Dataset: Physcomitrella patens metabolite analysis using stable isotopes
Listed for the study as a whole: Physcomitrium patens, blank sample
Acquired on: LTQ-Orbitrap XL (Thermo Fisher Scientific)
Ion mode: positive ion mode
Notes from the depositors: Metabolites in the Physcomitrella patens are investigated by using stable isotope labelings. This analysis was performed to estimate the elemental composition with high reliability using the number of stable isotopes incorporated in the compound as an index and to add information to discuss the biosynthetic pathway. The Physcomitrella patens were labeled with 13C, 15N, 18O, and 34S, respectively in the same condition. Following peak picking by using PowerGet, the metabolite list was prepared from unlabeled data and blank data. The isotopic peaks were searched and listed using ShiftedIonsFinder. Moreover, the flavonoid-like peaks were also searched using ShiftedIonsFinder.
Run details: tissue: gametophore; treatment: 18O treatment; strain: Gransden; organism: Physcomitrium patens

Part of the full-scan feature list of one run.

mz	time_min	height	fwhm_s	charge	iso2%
866.323	6.58	4.9e4	16	-	-
1054.317	6.58	4.9e4	10	2	-
181.071	6.58	4.8e4	14	-	-
504.193	6.58	4.6e4	8	-	-
865.305	6.58	4.1e4	12	-	-
527.195	6.58	4.0e4	11	-	-
1207.931	6.58	3.9e4	8	-	-
1206.437	6.58	3.9e4	12	-	-
113.132	6.58	3.2e4	53	-	-
325.121	6.58	3.2e4	18	-	-
509.185	6.58	2.9e4	12	-	-
360.182	6.58	2.9e4	14	-	-
188.620	6.58	2.9e4	20	-	-
188.641	6.58	2.7e4	20	-	-
360.188	6.58	2.3e4	20	-	-
196.068	6.62	1.2e5	8	-	-
311.127	6.62	1.1e5	10	-	-
712.701	6.62	9.3e4	13	-	-
196.059	6.62	9.1e4	8	-	-
360.137	6.62	7.8e4	11	-	-
288.117	6.62	7.6e4	16	-	-
197.063	6.62	6.8e4	8	-	-
325.106	6.62	6.7e4	10	-	-
360.163	6.62	6.6e4	22	-	-
196.057	6.62	4.9e4	10	-	-
196.055	6.62	4.6e4	8	-	-
1080.269	6.62	4.6e4	16	1	73
630.234	6.62	4.3e4	12	-	-
360.129	6.62	4.2e4	18	-	-
222.068	6.62	4.2e4	8	-	-
972.351	6.62	4.1e4	12	-	-
272.088	6.62	4.0e4	10	-	-
343.116	6.62	3.9e4	10	-	-
628.230	6.62	3.6e4	10	-	-
360.117	6.62	3.4e4	14	-	-
983.293	6.62	3.3e4	8	-	-
197.979	6.62	3.2e4	20	-	-
562.180	6.62	3.2e4	8	-	-
188.624	6.62	3.1e4	20	-	-
188.638	6.62	3.1e4	20	-	-
